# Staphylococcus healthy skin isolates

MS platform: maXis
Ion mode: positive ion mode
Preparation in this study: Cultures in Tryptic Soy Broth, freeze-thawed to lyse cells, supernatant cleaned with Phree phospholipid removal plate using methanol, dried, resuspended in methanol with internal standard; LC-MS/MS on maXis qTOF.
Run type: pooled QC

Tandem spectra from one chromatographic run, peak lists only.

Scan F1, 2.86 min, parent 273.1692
257.784,3034
249.030,5167
239.113,6293
226.233,5054
211.149,4942
209.117,6180
158.040,4381
114.090,10000

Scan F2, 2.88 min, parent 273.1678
273.168,10000
250.005,1155
249.905,1179
232.001,1254
111.080,1892

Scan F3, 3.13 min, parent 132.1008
108.947,1898
91.901,2308
87.097,2411
86.095,10000

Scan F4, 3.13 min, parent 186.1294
186.131,8667
181.131,3215
177.193,1817
163.116,10000
132.953,3705
127.095,5312
127.067,5801
124.072,3425
107.050,4543

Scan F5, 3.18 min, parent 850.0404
850.040,5713
809.996,1215
808.999,3281
808.003,10000
675.979,1892
451.871,1250
357.946,1406
344.994,1233
339.942,1180
266.926,1406

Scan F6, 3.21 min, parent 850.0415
850.041,4780
809.007,2097
808.908,1293
808.006,10000
807.936,3245
765.800,1366
451.939,1659
375.070,1219
250.112,1854
193.990,1171

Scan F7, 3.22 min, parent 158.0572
158.059,10000
130.063,1193
125.002,3792
115.968,1682

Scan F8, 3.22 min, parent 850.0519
808.999,1912
807.999,10000
807.882,1447
677.983,1550
675.975,1550
657.174,1680
655.977,1628
455.114,1395
248.916,3022
219.108,1964

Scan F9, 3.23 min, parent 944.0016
943.992,10000
873.639,1311
832.930,1311
799.980,1342
569.521,1311
429.244,1920
320.997,1494
293.857,1311
205.063,1311
129.047,1250

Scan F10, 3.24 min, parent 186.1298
186.129,4263
181.125,570
166.830,638
163.117,10000
162.004,2047
161.068,1644
143.085,1276
127.094,1711
101.967,2551
93.031,1544

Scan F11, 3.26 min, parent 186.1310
186.131,8257
181.127,5639
181.070,2267
181.014,4128
167.120,5000
163.943,2848
163.111,10000
159.983,1917
154.015,3720
118.965,3605

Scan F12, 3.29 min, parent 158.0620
158.062,10000
124.999,1682
124.963,2788
117.870,529
113.091,2981

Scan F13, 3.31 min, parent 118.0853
118.085,10000
109.630,946
100.075,1126
80.546,1216

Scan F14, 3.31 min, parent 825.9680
825.969,10000
693.969,3207
581.939,3083
469.914,1886
421.879,1478
415.225,1761
400.899,1415
337.889,2862
259.936,1509
233.126,1855

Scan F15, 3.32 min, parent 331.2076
331.212,10000
329.193,2145
329.151,1783
304.948,1008
255.117,1344
248.238,1447
240.980,1344
172.949,930
135.086,2249
132.098,982

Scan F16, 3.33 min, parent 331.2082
329.198,8308
309.065,4923
307.068,7231
296.086,5692
237.079,9385
233.079,9538
216.015,6308
204.027,5692
101.059,10000
91.054,8769

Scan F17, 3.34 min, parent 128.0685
128.069,10000
108.960,2908
95.049,1278

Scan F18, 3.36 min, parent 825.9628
822.021,5533
693.938,10000
400.137,6913
386.203,5640
268.129,5533
264.891,5747
263.908,5427
261.899,6170
221.049,8513
219.106,9680

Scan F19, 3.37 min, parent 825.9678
825.965,10000
693.941,1857
472.874,1759
458.920,1857
431.943,1921
419.071,2085
417.192,1759
245.893,1759
228.878,1759
198.130,1987

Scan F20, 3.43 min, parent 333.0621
333.067,10000
285.286,512
253.215,723
207.138,663
119.921,753
115.079,497
90.979,648

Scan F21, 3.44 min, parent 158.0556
130.050,10000
125.004,6474

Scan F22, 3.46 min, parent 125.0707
125.072,10000
109.087,725

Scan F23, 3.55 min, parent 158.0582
139.107,5932
124.996,3049
97.063,7283
91.049,10000

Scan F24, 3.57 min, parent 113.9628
108.957,6550
97.101,10000

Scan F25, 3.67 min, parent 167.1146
167.115,10000
143.991,5464
138.996,2203
123.080,3135
120.080,2416

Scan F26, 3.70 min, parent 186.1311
186.132,6030
181.990,1315
181.123,1907
180.019,1083
169.060,1108
163.115,10000
163.084,2268
146.093,1392
145.111,1366
99.053,1315

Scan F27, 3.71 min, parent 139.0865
139.086,10000
120.051,1014

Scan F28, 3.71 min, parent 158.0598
158.145,378
158.059,10000
157.083,1615

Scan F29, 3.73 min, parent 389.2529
389.253,10000
387.230,1311
387.123,668
369.206,771
347.022,1490
325.129,463
299.027,591
219.105,745
212.994,1285
195.094,1003

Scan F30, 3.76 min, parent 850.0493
850.043,3970
807.995,10000
807.946,4312
788.007,980
675.977,1134
400.890,1151
330.946,997
329.973,1547
319.944,1014
319.919,1306

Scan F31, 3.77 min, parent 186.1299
186.129,4353
181.117,2354
163.115,10000
162.088,903
161.966,707
145.040,805
145.004,744
107.085,805
102.033,781
95.009,683

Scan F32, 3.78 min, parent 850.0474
847.952,2886
809.993,1370
808.990,1418
808.009,10000
807.898,1659
675.902,1779
563.966,1875
501.007,1538
369.111,1418
341.916,1875

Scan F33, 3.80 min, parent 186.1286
186.131,9414
181.122,1127
181.098,1589
180.015,1288
164.116,1086
163.110,10000
163.071,1207
127.092,1307
93.036,1227
79.006,1530

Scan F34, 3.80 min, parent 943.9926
943.996,10000
576.793,903
536.885,1057
450.960,767
424.964,1057
403.234,1584
342.192,818
310.971,1057
233.145,1533
150.126,1227

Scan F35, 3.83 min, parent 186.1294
186.127,6118
181.122,2377
164.115,647
163.113,10000
162.101,694
157.132,506
141.959,553
127.093,1718
127.070,883
99.064,1071

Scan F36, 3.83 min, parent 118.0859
118.086,10000
118.065,1489

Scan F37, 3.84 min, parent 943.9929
944.007,10000
902.423,1792
657.939,1887
558.932,2925
550.849,1746
520.671,3020
496.801,3350
430.238,2075
226.097,2264
218.093,2500

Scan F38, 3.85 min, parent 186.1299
186.128,7212
181.124,2507
181.097,951
164.114,1509
163.935,820
163.113,10000
162.005,820
145.102,2065
107.050,901
95.018,803

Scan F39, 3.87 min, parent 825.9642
825.967,10000
565.894,1400
418.937,1155
364.916,1475
363.980,1696
340.852,1351
268.953,1425
266.882,1278
243.944,1400
218.940,1179

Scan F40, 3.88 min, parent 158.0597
158.058,10000
141.086,2032
140.115,2830

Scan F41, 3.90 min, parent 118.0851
118.350,366
118.118,1267
118.084,10000

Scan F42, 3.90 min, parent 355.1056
353.356,1566
353.119,1511
324.082,1593
323.083,2527
307.070,2307
305.077,6069
259.117,10000
244.100,2966
243.092,1401
184.069,1676

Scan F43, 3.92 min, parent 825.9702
825.972,10000
784.999,1145
506.439,1425
470.900,1298
449.899,1705
444.879,1171
333.050,1221
245.917,1171
244.848,1425
233.113,1375

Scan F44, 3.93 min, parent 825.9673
825.970,10000
694.954,1278
583.920,1136
538.860,1197
471.905,2150
355.890,1217
331.954,1278
263.911,1420
247.900,1217
233.055,1664

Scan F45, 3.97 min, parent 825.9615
825.958,10000
693.987,2178
682.339,1693
574.019,1237
449.095,1666
447.914,1505
367.194,1237
337.874,1774
266.896,1183
205.118,1990

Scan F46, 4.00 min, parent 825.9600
822.978,9709
673.963,8405
582.940,8696
561.893,7679
469.825,10000
415.944,8113
405.897,7970
337.880,7536
263.900,8696
245.900,7827

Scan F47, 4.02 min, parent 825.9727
500.062,7260
429.856,7122
422.001,7942
339.889,8770
337.904,10000
317.927,8352
283.924,9180
266.855,9724
195.947,6711
138.118,7673

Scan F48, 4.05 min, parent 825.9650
825.965,10000
693.991,1528
693.947,1581
386.030,1295
366.932,1348
284.880,1477
277.926,2124
266.875,1114
263.086,1399
83.024,1348

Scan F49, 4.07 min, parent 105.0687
105.070,10000
105.050,1595
105.013,1841

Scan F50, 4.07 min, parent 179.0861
177.069,10000

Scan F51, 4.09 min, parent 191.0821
189.068,10000

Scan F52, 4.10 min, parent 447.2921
447.295,10000
359.036,1164
351.103,1403
197.044,1613
176.182,687

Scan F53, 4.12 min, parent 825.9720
825.972,10000
654.237,2109
422.924,2188
407.144,2109
378.734,2266
357.871,2656
273.886,2305
267.107,1914
261.905,3281
247.120,1953

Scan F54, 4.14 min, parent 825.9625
825.973,10000
823.012,1031
699.728,1089
667.191,1012
581.936,1050
453.957,1012
322.103,1187
215.955,1439
200.930,1031
167.938,1382

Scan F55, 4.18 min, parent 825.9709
825.969,10000
822.013,2313
695.995,1960
676.948,1921
427.048,2000
351.892,2510
347.013,1882
337.891,2157
274.210,2313
264.885,1960

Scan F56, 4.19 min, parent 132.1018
132.101,10000
86.095,1290

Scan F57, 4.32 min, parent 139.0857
139.084,10000
121.066,1476
120.045,721
109.080,901

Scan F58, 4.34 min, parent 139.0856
139.085,10000
121.075,2666

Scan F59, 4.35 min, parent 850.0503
850.039,2217
809.013,1298
807.995,10000
523.921,800
483.043,875
391.125,845
359.937,1041
319.936,1161
270.920,800
173.994,966

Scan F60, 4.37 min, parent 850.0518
850.057,4590
808.992,2578
807.995,10000
594.953,1841
562.871,1785
523.950,1729
452.922,1870
273.910,1926
251.086,1501
227.940,2549

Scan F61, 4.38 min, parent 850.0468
850.052,4502
807.998,10000
675.980,3003
655.192,1169
623.930,1072
469.738,1326
249.897,1189
247.937,1969
164.919,1072
115.023,1169

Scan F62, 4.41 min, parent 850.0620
850.057,1620
809.021,2544
808.001,10000
807.849,1185
675.260,923
451.945,906
335.937,906
245.943,1255
197.112,854
173.989,975

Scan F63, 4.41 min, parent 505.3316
505.337,10000
497.976,1115
461.278,906
339.944,1464
308.752,975
293.971,1986
289.094,1428
285.112,1881
256.191,1115
238.862,1428

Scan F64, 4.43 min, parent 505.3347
503.286,8338
485.156,6501
449.179,8338
335.159,10000
331.210,5500
325.019,6166
307.197,10000
292.833,4001
235.082,6667
225.057,8003

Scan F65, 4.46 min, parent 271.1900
271.187,10000
261.098,746
236.143,543
228.038,1516
211.144,1855
211.111,1289
156.010,1154

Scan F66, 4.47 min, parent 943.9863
943.990,10000
862.952,1604
735.751,1365
690.083,1262
532.775,2115
444.878,1775
360.239,2218
341.768,1262
329.197,1809
290.804,1331

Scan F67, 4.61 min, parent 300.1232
300.126,1110
286.103,1844
269.102,1718
268.095,10000
268.059,745
212.107,762
184.110,420

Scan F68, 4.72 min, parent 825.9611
825.966,10000
733.043,892
581.910,823
578.985,978
531.017,737
401.844,823
304.904,978
297.933,1321
232.961,1115
227.014,789

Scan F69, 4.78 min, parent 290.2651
290.265,10000
275.303,363
242.245,4116
88.079,1066

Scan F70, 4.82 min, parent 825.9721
825.967,10000
598.786,2200
529.251,2062
433.955,1683
389.916,2268
377.919,1821
327.929,1993
271.929,1719
235.130,2268
185.069,1787

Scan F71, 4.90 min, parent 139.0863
139.084,10000
121.077,1542
109.074,617

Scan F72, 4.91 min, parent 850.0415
850.048,2416
809.002,1571
807.993,10000
563.965,1216
516.788,878
474.938,895
441.018,1368
417.825,1149
411.895,929
227.927,861

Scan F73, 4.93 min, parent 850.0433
850.053,4773
809.007,2432
808.005,10000
563.984,1824
451.981,1946
442.968,1611
403.974,1671
340.923,2097
250.879,1885
233.079,1763

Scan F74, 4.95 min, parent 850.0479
850.040,8169
809.029,4404
808.111,1801
808.006,10000
807.947,3857
581.970,1801
451.953,2025
317.947,1639
225.923,2186
177.985,1769

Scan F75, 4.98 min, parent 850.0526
850.054,2178
809.020,1289
808.974,2751
807.996,10000
807.911,1519
693.973,1346
543.959,2952
431.954,1261
337.952,1261
256.988,1261

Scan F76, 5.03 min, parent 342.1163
316.088,1159
313.016,580
284.028,626
269.101,1925
268.098,10000
256.031,561
213.096,832
188.098,729
184.109,1495
157.087,692

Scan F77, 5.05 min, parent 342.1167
340.059,2883
336.105,1254
331.182,1328
286.101,2080
269.083,2507
268.099,10000
268.020,1328
252.063,1554
235.086,1278
184.111,1053

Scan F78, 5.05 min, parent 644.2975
336.122,2881
334.104,616
319.085,731
315.139,1738
314.138,7588
298.083,764
286.111,1726
269.100,1783
268.096,10000
212.099,706

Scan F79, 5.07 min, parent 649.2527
337.122,1906
336.118,10000
336.076,1078

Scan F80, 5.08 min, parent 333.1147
316.092,9712
286.118,8550
285.104,10000
274.888,7100
268.089,6089
214.079,4927
196.113,6523
194.092,6377
193.924,6089
174.966,5361

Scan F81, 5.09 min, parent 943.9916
943.987,10000
774.342,1992
744.254,2236
602.765,2603
474.941,1830
442.209,1951
400.166,1666
346.186,2847
318.181,1666
288.850,1951

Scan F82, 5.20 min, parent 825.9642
825.968,10000
727.059,1522
695.946,1708
581.921,1583
403.166,1583
359.888,1460
337.897,1925
329.963,1242
319.919,1615
263.902,1553

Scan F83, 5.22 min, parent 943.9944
943.990,10000
693.905,1570
602.782,1707
594.178,1433
562.967,2083
455.227,1501
332.994,1365
317.094,2218
314.109,2048
291.153,1775

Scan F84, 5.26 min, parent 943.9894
943.999,10000
840.101,1469
735.951,1433
622.190,1469
548.982,1538
401.008,1609
388.943,1888
375.057,1469
321.003,1609
260.970,1853

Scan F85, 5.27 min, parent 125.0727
125.072,10000
84.965,2091

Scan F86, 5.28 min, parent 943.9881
943.975,10000
940.062,1656
687.439,1625
575.073,1219
516.815,1219
443.263,1438
312.096,1312
304.831,2344
219.098,1250
111.127,1531

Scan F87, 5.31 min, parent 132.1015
132.098,10000
86.098,2057

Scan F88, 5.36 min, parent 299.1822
299.183,10000
275.258,327
268.100,555
258.251,320
257.246,1074
251.920,306
239.237,633
221.189,413
125.140,405
103.078,356

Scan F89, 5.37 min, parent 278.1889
278.185,10000
233.136,2394
204.078,845
204.039,986
203.086,1010
173.161,1151
155.086,939
115.112,1737
82.944,986
80.949,1315

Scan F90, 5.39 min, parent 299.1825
299.184,10000
293.999,843
277.059,671
257.250,3103
255.020,862
253.155,824
174.993,804
173.958,575
163.051,939
95.079,1035

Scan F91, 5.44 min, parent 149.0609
149.062,10000
136.484,1202
105.029,1792

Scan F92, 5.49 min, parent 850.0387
808.012,10000
676.980,1947
451.948,1835
436.128,1760
411.099,1873
391.929,1873
309.137,1835
299.933,2546
152.974,1873
116.919,2173

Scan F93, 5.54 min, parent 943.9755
943.978,10000
905.014,748
879.975,911
747.130,864
728.952,748
569.065,1121
400.806,748
394.097,911
219.059,1145
133.979,1075

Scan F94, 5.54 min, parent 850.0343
810.012,1466
809.000,1379
808.000,10000
807.886,1466
733.100,1781
675.980,1265
655.950,1609
299.934,1781
242.987,2156
219.113,1581

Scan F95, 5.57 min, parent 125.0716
125.069,10000
107.351,852
84.952,1741

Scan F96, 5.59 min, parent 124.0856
124.088,10000
106.564,822
97.075,1178
81.940,1534

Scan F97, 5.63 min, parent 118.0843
118.085,10000
107.939,1149

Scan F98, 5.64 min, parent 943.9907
943.992,10000
835.055,1428
745.779,2944
692.824,1082
652.754,1472
627.625,1602
592.855,3464
564.434,1688
447.851,1559
401.122,2856

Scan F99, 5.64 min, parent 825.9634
631.702,5861
583.966,4942
438.206,4139
364.934,5517
359.901,5058
356.866,4598
335.889,6780
261.910,5517
212.997,4367
98.984,10000

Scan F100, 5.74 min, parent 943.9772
943.973,10000
861.049,2455
769.026,1786
746.591,1250
589.413,1295
558.828,2455
442.903,1741
427.157,1250
330.995,1116
293.012,1697

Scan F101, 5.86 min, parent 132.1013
132.100,10000
86.096,3367

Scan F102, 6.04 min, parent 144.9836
131.965,2266
121.967,10000
103.951,2051
101.140,556
84.954,1496

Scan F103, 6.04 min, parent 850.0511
847.945,1536
808.991,2347
808.143,1826
807.994,10000
807.946,3159
439.997,2058
299.919,1449
250.925,1449
245.944,2610
234.953,1392

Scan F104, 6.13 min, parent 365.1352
365.135,10000
359.236,426
321.058,540
303.127,437
284.033,520
266.182,489
258.853,624
252.136,520
243.097,509
167.067,572

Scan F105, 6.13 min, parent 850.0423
850.044,1654
809.023,2213
808.058,1807
807.996,10000
695.980,1399
627.992,1323
451.969,1730
359.942,1501
299.927,1730
247.912,1399

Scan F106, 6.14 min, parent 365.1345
365.137,10000
339.044,565
317.091,691
314.784,1017
251.131,767
221.071,578
209.074,716
179.074,628
168.044,754
167.034,628

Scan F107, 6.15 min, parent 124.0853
124.086,10000
84.950,1838

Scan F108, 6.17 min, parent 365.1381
365.138,10000
341.162,840
339.092,819
338.838,525
317.141,1071
303.080,651

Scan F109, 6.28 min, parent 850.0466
850.040,2549
809.024,2053
808.008,10000
655.990,1622
563.972,1755
431.950,1523
349.960,1821
319.941,2086
272.840,1920
166.019,1622

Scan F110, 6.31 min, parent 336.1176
336.113,10000
291.118,501
289.127,677
277.083,877
218.080,1003
124.910,451

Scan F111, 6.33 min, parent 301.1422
301.145,10000
299.348,993
299.115,277
283.033,1525
267.260,970
241.144,1132
183.826,416

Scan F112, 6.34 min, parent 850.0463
846.061,1577
808.007,10000
807.961,4404
807.921,3572
675.996,1608
599.988,1726
367.227,1548
322.045,1637
318.916,2113
308.953,1697

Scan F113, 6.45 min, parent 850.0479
850.037,4143
809.004,2266
808.003,10000
807.857,1685
675.990,2404
543.942,1685
476.942,1547
292.942,1685
256.828,1492
245.914,1409

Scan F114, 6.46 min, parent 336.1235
336.122,10000
313.112,2556
220.011,502
127.941,2283

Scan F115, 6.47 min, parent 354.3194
332.295,3794
331.284,10000
331.214,3252
325.092,3103
314.293,2266
293.274,2365
271.251,2316
229.974,2463
181.076,2316
101.038,2316

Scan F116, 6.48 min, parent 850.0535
816.781,1459
808.005,10000
807.912,1131
673.652,2053
655.962,1190
574.174,1071
543.949,2113
538.918,1608
523.874,1459
279.959,1161

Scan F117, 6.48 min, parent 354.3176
354.314,1371
331.299,10000
331.040,962
325.080,1108
313.290,1691
286.817,962
252.968,1399
226.150,1458
122.111,1953

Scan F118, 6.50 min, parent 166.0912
166.092,10000
158.992,766
143.994,2766
120.077,2468
84.941,2170
